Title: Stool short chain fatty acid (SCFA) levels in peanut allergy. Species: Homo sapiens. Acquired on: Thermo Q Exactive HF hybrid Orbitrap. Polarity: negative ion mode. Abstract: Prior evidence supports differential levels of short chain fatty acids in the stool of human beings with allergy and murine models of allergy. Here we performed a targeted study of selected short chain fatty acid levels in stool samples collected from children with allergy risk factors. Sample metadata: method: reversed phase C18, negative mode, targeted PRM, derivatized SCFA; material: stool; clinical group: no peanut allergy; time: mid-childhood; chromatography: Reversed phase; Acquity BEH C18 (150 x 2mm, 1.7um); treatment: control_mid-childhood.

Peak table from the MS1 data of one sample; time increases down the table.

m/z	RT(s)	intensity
202.997	422	6.0e3
341.090	422	1.0e4
294.074	422	6.0e3
229.937	422	5.7e3
165.894	423	2.1e4
219.862	423	1.2e4
333.938	423	6.2e3
254.892	423	6.8e3
285.037	423	6.2e3
181.011	423	5.9e3
185.027	423	5.7e3
195.025	424	1.0e4
185.006	424	6.8e3
261.000	424	6.5e3
372.903	424	6.1e3
292.909	424	5.7e3
194.057	424	2.9e4
235.861	424	2.5e4
293.885	424	1.9e4
259.110	424	1.3e4
264.935	424	1.2e4
174.998	424	1.2e4
332.922	424	8.2e3
164.035	424	5.6e3
301.919	424	2.0e4
433.872	425	1.0e4
195.004	425	6.0e3
287.045	425	2.7e4
288.044	425	5.7e3
187.873	425	1.3e4
241.039	425	1.1e4
223.028	425	9.4e3
190.993	425	5.6e3
158.081	426	6.4e3
172.929	426	6.1e3
352.872	426	9.3e3
337.889	426	5.9e3
269.103	426	5.7e3
283.947	426	1.1e4
195.004	426	7.3e3
235.990	427	2.3e4
212.998	427	7.7e3
224.979	427	5.8e3
301.032	427	5.6e3
182.977	427	6.0e3
207.984	427	8.3e3
154.918	427	9.3e3
207.051	427	6.1e3
216.993	428	6.3e3
370.887	428	5.8e3
271.192	428	7.2e3
218.854	428	6.1e3
172.830	429	1.1e4
309.880	429	7.4e3
318.875	429	6.5e3
214.048	429	6.6e3
362.148	429	6.6e3
226.898	429	6.3e3
195.004	429	6.0e3
178.993	430	2.0e4
199.002	430	8.5e3
184.895	430	7.6e3
333.938	430	6.7e3
181.011	430	6.5e3
171.931	430	5.7e3
297.017	430	6.0e3
396.180	430	1.0e4
175.018	430	8.7e3
180.812	430	6.0e3
267.848	431	2.3e4
180.041	431	1.4e4
168.836	431	1.3e4
342.087	431	8.3e3
404.085	431	8.2e3
307.856	431	7.8e3
409.077	431	3.2e4
235.863	431	1.7e4
221.842	431	6.5e3
209.921	431	5.8e3
274.020	431	5.7e3
455.083	431	7.5e3
355.020	431	5.6e3
325.901	432	9.7e3
287.089	432	5.9e3
229.937	432	5.6e3
233.024	432	5.8e3
153.868	432	1.1e4
291.884	433	7.0e3
359.872	433	5.7e3
243.009	433	8.3e3
218.854	433	6.6e3
361.014	433	6.0e3
317.089	434	9.7e3
263.015	434	6.3e3
363.870	434	6.0e3
174.997	434	9.0e3
234.158	434	8.2e3
235.862	435	2.2e4
209.185	435	6.0e3
377.844	435	5.7e3
293.126	435	1.1e4
326.904	436	6.6e3
195.004	436	6.0e3
170.987	436	1.3e4
291.865	436	6.2e3
182.064	436	2.1e4
214.145	436	1.1e4
199.097	436	6.0e3
235.991	437	2.2e4
353.857	437	5.9e3
267.082	437	6.5e3
242.080	437	5.9e3
234.052	438	1.6e4
294.110	438	9.3e3
321.912	438	6.2e3
337.889	438	5.7e3
173.829	438	2.4e4
179.046	438	2.3e4
190.993	438	8.5e3
221.024	438	6.0e3
299.919	439	1.5e4
298.018	439	1.6e4
323.040	439	1.4e4
191.019	440	6.4e3
483.210	440	2.6e4
466.220	440	2.5e4
235.862	440	2.3e4
230.989	440	1.0e4
174.997	440	9.7e3
300.074	440	8.5e3
353.025	440	6.3e3
203.148	440	6.0e3
207.051	440	5.8e3
217.013	440	5.8e3
236.759	441	6.1e3
150.998	441	6.0e3
265.911	441	2.0e4
226.899	441	7.5e3
221.842	441	6.7e3
257.919	441	6.4e3
361.013	441	5.8e3
307.856	441	5.7e3
170.987	442	1.2e4
332.121	442	1.4e4
359.141	442	1.2e4
334.119	442	6.4e3
183.007	442	5.8e3
235.990	443	2.3e4
166.926	443	1.0e4
313.109	443	1.1e4
154.927	443	1.0e4
257.919	443	6.3e3
242.014	443	5.7e3
212.098	443	1.0e4
359.114	443	6.5e3
279.010	443	6.5e3
379.821	443	5.6e3
216.013	444	9.7e3
295.882	444	5.6e3
217.013	444	6.9e3
329.103	444	6.0e3
225.107	444	5.9e3
242.875	444	6.0e3
174.998	445	8.8e3
287.913	445	7.4e3
292.909	445	5.7e3
185.081	445	5.6e3
170.987	445	1.4e4
229.998	445	5.8e3
340.022	446	9.6e3
195.004	446	6.2e3
326.904	446	6.0e3
355.004	446	5.9e3
199.097	446	7.3e3
175.968	446	7.2e3
442.149	446	2.5e4
190.993	446	1.2e4
218.963	446	9.2e3
352.988	446	6.2e3
178.025	447	2.7e4
325.098	447	7.4e3
271.005	447	6.2e3
207.051	447	6.2e3
321.904	447	6.7e3
227.035	448	1.6e4
177.040	448	6.8e3
182.977	448	7.5e3
202.997	448	6.1e3
191.019	448	5.7e3
185.081	448	7.6e3
321.192	449	2.8e4
235.991	449	2.2e4
197.963	449	2.0e4
257.026	449	1.8e4
190.993	449	1.0e4
222.983	449	6.0e3
226.901	449	9.3e3
294.986	449	8.8e3
321.912	449	6.0e3
195.004	449	5.9e3
378.168	450	1.9e4
168.980	450	6.6e3
286.084	450	3.0e4
235.862	450	2.3e4
304.918	450	1.1e4
174.997	450	1.1e4
233.004	450	8.7e3
195.924	450	6.0e3
297.001	450	6.2e3
319.167	451	1.6e4
287.150	451	6.6e3
201.906	451	1.2e4
155.865	451	7.9e3
221.842	451	6.2e3
333.938	451	6.0e3
189.921	452	1.5e4
204.041	452	7.7e3
265.851	452	3.0e4
211.831	452	6.3e3
171.931	452	5.7e3
233.004	452	8.4e3
291.884	452	6.8e3
263.035	452	6.5e3
222.899	452	6.2e3
279.010	452	6.0e3
439.101	453	5.6e3
203.148	453	1.1e4
361.013	453	6.2e3
324.993	453	5.7e3
208.036	453	1.9e4
391.213	453	1.0e4
259.021	453	5.7e3
235.991	453	2.3e4
225.015	454	5.8e3
190.947	454	5.6e3
364.188	454	2.0e4
207.984	454	7.8e3
378.168	455	2.1e4
170.987	455	1.3e4
168.991	455	6.1e3
279.010	455	6.1e3
219.845	455	8.7e3
172.929	455	6.4e3
242.014	455	5.7e3
255.066	455	8.3e3
256.847	455	7.5e3
170.987	456	1.3e4
190.993	456	1.2e4
262.976	456	2.3e4
153.016	456	7.1e3
295.882	456	7.0e3
337.122	457	7.5e3
190.947	457	6.7e3
355.862	457	6.6e3
240.045	457	1.8e4
174.997	457	1.0e4
179.034	457	9.2e3
352.988	457	5.9e3
235.862	457	2.3e4
242.875	457	5.7e3
377.844	457	5.7e3
170.987	458	1.5e4
155.931	458	6.9e3
166.926	459	1.1e4
235.990	459	2.1e4
225.015	460	5.9e3
387.010	460	7.6e3
155.012	460	6.0e3
364.188	461	1.3e4
355.004	461	5.8e3
315.834	461	9.4e3
361.013	461	6.6e3
177.865	461	6.2e3
385.170	461	9.8e3
189.113	462	1.2e4
369.906	462	5.8e3
172.929	462	5.7e3
222.899	462	6.5e3
226.927	462	6.5e3
226.898	462	5.7e3
277.995	463	9.0e3
292.094	463	7.1e3
295.882	463	6.5e3
285.037	463	6.4e3
320.904	463	5.7e3
287.045	463	2.8e4
241.039	463	2.1e4
174.997	463	8.9e3
221.024	463	5.7e3
223.028	463	1.4e4
376.163	463	7.5e3
259.021	463	6.0e3
311.852	463	5.6e3
190.993	463	1.3e4
266.079	463	6.9e3
420.215	464	2.7e4
235.862	464	2.2e4
170.833	464	1.8e4
317.023	464	6.1e3
337.889	464	5.8e3
168.991	464	5.6e3
321.904	464	7.2e3
229.997	464	6.1e3
256.050	464	6.1e3
170.987	464	1.4e4
317.831	464	8.3e3
274.020	464	6.5e3
184.897	464	5.8e3
291.865	464	5.7e3
314.851	465	7.1e3
214.048	465	6.9e3
195.924	465	5.7e3
193.050	465	8.7e3
364.142	465	7.1e3
196.885	465	6.6e3
202.997	465	6.3e3
185.003	465	6.2e3
369.020	465	8.1e3
225.107	465	5.7e3
365.008	466	6.2e3
181.011	466	7.5e3
291.884	466	5.9e3
207.984	466	7.8e3
216.993	466	6.8e3
171.102	467	1.3e4
189.870	467	6.1e3
333.938	467	6.7e3
185.023	467	6.4e3
157.050	467	5.8e3
168.991	467	5.8e3
283.954	467	6.3e3
436.878	468	6.2e3
180.812	468	6.6e3
297.017	468	6.4e3
284.071	468	7.5e3
185.968	468	6.2e3
228.991	468	5.8e3
259.021	468	5.8e3
449.007	468	5.6e3
302.182	468	6.2e3
208.984	469	6.4e3
292.909	469	5.9e3
179.071	469	5.7e3
252.099	469	3.2e4
186.982	469	6.1e3
173.003	469	1.9e4
384.995	469	8.4e3
355.004	469	6.3e3
314.874	469	6.1e3
174.997	470	9.2e3
379.004	470	6.6e3
309.870	470	6.4e3
151.000	470	5.6e3
221.842	470	5.6e3
308.145	471	2.1e4
170.987	471	1.6e4
294.986	471	6.4e3
218.963	471	5.9e3
235.990	471	2.2e4
235.864	471	1.2e4
343.023	471	5.9e3
288.937	471	5.8e3
190.993	471	1.3e4
316.071	472	1.4e4
343.090	472	1.1e4
314.874	472	6.4e3
329.955	472	1.4e4
184.895	472	8.3e3
296.891	472	8.0e3
449.007	472	6.4e3
242.875	472	6.3e3
346.998	472	5.9e3
305.126	472	9.7e3
331.952	472	7.2e3
357.000	472	5.9e3
264.994	473	7.6e3
321.924	473	7.4e3
321.904	473	5.9e3
233.024	473	7.4e3
243.009	473	6.6e3
319.927	473	6.3e3
355.862	473	6.1e3
215.013	473	6.3e3
218.854	473	5.8e3
247.084	473	3.2e4
293.090	473	2.5e4
399.920	474	7.2e3
201.054	474	7.2e3
322.998	474	9.1e3
235.862	474	2.2e4
170.987	474	1.5e4
174.914	474	9.4e3
302.899	474	9.1e3
327.860	474	5.9e3
333.898	475	7.5e3
339.200	475	6.4e3
320.904	475	6.1e3
274.021	475	5.9e3
223.091	475	1.4e4
185.028	475	9.4e3
